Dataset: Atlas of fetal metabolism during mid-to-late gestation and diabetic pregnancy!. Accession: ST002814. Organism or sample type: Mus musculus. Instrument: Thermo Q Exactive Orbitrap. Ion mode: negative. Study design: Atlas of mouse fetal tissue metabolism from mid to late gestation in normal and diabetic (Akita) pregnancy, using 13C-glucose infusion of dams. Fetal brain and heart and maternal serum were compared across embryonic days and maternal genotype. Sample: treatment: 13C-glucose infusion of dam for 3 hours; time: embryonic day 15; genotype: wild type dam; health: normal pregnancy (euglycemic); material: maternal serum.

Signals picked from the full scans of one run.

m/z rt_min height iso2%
182.995 8.99 1.8e5 -
624.798 8.99 1.2e5 -
194.875 8.99 1.2e5 -
608.834 8.99 1.1e5 -
96.973 8.99 9.1e4 -
163.023 8.99 8.2e4 -
632.779 8.99 5.4e4 -
105.018 8.99 5.1e4 -
172.024 8.99 4.8e4 -
328.973 8.99 4.2e4 -
458.851 8.99 4.1e4 -
916.888 8.99 3.4e4 -
133.028 9.04 4.4e5 -
261.006 9.04 4.3e5 -
288.012 9.04 3.0e5 -
96.977 9.04 2.8e5 -
132.971 9.04 2.2e5 -
510.992 9.04 2.1e5 -
358.983 9.04 1.8e5 -
385.988 9.04 1.7e5 -
238.976 9.04 1.7e5 -
704.957 9.04 1.4e5 21
133.999 9.04 1.4e5 -
134.057 9.04 1.2e5 -
96.981 9.04 1.1e5 -
134.032 9.04 9.3e4 -
133.001 9.04 8.5e4 -
133.022 9.04 8.3e4 -
135.061 9.04 5.1e4 -
526.821 9.04 4.7e4 -
135.035 9.04 4.6e4 -
276.024 9.04 4.5e4 -
185.027 9.04 4.4e4 -
115.035 9.04 3.8e4 -
802.934 9.04 3.6e4 -
532.839 9.04 3.5e4 -
136.065 9.04 3.5e4 -
146.044 9.04 3.3e4 -
115.015 9.04 3.2e4 -
246.960 9.04 3.0e4 -
314.904 9.10 3.6e5 -
71.012 9.10 2.5e5 -
216.927 9.10 2.4e5 -
606.981 9.10 2.2e5 16
118.012 9.10 1.9e5 -
720.935 9.10 1.3e5 -
275.021 9.10 1.2e5 -
308.056 9.10 1.2e5 -
818.912 9.10 7.4e4 -
534.802 9.10 6.9e4 -
137.023 9.10 5.0e4 -
406.032 9.10 4.5e4 -
601.986 9.10 4.1e4 -
234.000 9.10 3.6e4 -
272.946 9.10 3.3e4 -
434.862 9.10 3.2e4 -
102.037 9.10 2.9e4 -
252.972 9.10 2.8e4 -
102.063 9.10 2.6e4 -
329.189 9.10 2.3e4 -
125.023 9.10 2.3e4 -
133.031 9.15 3.8e5 -
133.017 9.15 2.1e5 -
96.979 9.15 1.8e5 -
134.034 9.15 9.0e4 -
505.986 9.15 6.7e4 -
295.004 9.15 5.4e4 -
413.016 9.15 5.1e4 -
72.991 9.15 4.9e4 -
129.999 9.15 4.2e4 -
328.964 9.15 4.0e4 -
135.037 9.15 3.8e4 -
742.915 9.15 3.5e4 -
454.837 9.15 3.5e4 -
134.978 9.15 3.3e4 -
552.800 9.15 3.1e4 -
115.016 9.15 3.0e4 -
114.970 9.15 2.6e4 -
630.952 9.15 2.4e4 -
321.062 9.15 2.3e4 -
524.982 9.20 2.8e5 -
509.004 9.20 2.7e5 -
622.958 9.20 1.4e5 -
428.009 9.20 6.6e4 -
389.148 9.20 3.8e4 -
553.095 9.20 2.9e4 -
840.888 9.20 2.6e4 -
156.101 9.20 2.6e4 -
232.901 9.20 2.3e4 -
124.039 9.20 2.1e4 -
133.974 9.26 6.2e4 -
546.964 9.26 5.2e4 -
726.939 9.26 5.1e4 -
402.967 9.26 4.7e4 -
644.940 9.26 4.2e4 -
316.953 9.26 3.2e4 -
336.886 9.26 3.1e4 -
149.008 9.26 1.9e4 -
824.912 9.26 1.7e4 -
307.150 9.31 2.4e5 14
304.990 9.31 2.4e5 -
335.156 9.31 9.8e4 -
135.044 9.31 7.6e4 -
628.964 9.31 7.2e4 -
293.134 9.31 7.0e4 -
313.170 9.31 6.7e4 -
346.992 9.31 6.1e4 -
134.986 9.31 5.8e4 -
138.038 9.31 5.1e4 -
184.894 9.31 3.8e4 -
313.071 9.31 3.8e4 -
206.935 9.31 3.5e4 -
839.041 9.31 3.4e4 -
161.008 9.31 3.2e4 -
405.126 9.31 3.1e4 -
341.176 9.31 3.0e4 -
388.859 9.31 2.9e4 -
328.873 9.31 2.4e4 -
299.154 9.31 2.2e4 -
180.065 9.31 2.1e4 -
293.175 9.31 2.1e4 -
238.107 9.31 1.7e4 -
361.007 9.36 1.8e5 -
415.035 9.36 1.2e5 -
530.986 9.36 9.8e4 -
210.023 9.36 7.3e4 -
258.977 9.36 7.2e4 -
346.946 9.36 6.6e4 -
448.987 9.36 6.5e4 -
198.916 9.36 6.0e4 -
423.021 9.36 5.7e4 -
312.991 9.36 5.4e4 -
289.114 9.36 5.1e4 -
741.064 9.36 5.0e4 -
182.930 9.36 3.9e4 -
349.020 9.36 3.8e4 -
144.974 9.36 3.7e4 -
326.972 9.36 3.6e4 -
139.042 9.36 3.4e4 -
171.065 9.36 3.0e4 -
298.045 9.36 2.9e4 -
213.033 9.36 2.6e4 -
96.983 9.36 2.5e4 -
378.885 9.36 2.5e4 -
137.980 9.36 2.1e4 -
217.975 9.36 1.8e4 -
433.009 9.41 1.2e5 -
182.899 9.41 1.1e5 -
135.046 9.41 7.9e4 -
530.952 9.41 6.0e4 -
328.936 9.41 5.2e4 -
317.045 9.41 4.5e4 -
313.200 9.41 4.1e4 -
207.093 9.41 3.5e4 -
94.991 9.41 2.8e4 -
111.018 9.41 1.8e4 -
425.079 9.46 4.1e5 -
432.975 9.46 1.3e5 -
135.070 9.46 6.9e4 -
236.987 9.46 6.3e4 -
80.964 9.46 5.1e4 -
182.979 9.46 4.5e4 -
369.004 9.46 3.4e4 -
254.981 9.46 3.2e4 -
186.112 9.46 2.3e4 -
499.103 9.52 3.9e5 -
445.075 9.52 3.3e5 -
431.015 9.52 3.2e5 -
449.025 9.52 2.3e5 -
608.133 9.52 9.8e4 -
351.014 9.57 3.2e5 -
88.038 9.57 2.6e5 -
352.013 9.57 2.4e5 -
913.205 9.57 2.1e5 -
182.936 9.57 1.7e5 -
176.502 9.57 1.0e5 -
187.982 9.57 7.5e4 -
145.057 9.62 3.7e5 -
145.048 9.62 2.6e5 -
123.027 9.62 2.3e5 -
173.055 9.62 2.2e5 -
157.097 9.62 2.0e5 -
176.999 9.62 1.6e5 -
102.018 9.62 1.5e5 -
217.082 9.62 1.2e5 -
145.519 9.62 1.1e5 -
175.003 9.62 1.1e5 -
201.050 9.62 9.0e4 -
175.502 9.62 6.5e4 -
166.050 9.62 6.3e4 -
201.087 9.67 4.4e5 -
720.053 9.67 4.2e5 -
132.029 9.67 3.8e5 -
231.061 9.67 3.6e5 -
86.023 9.67 3.2e5 -
277.067 9.67 3.2e5 -
222.483 9.67 3.1e5 -
348.000 9.67 2.8e5 -
215.066 9.67 2.8e5 -
100.039 9.67 2.7e5 -
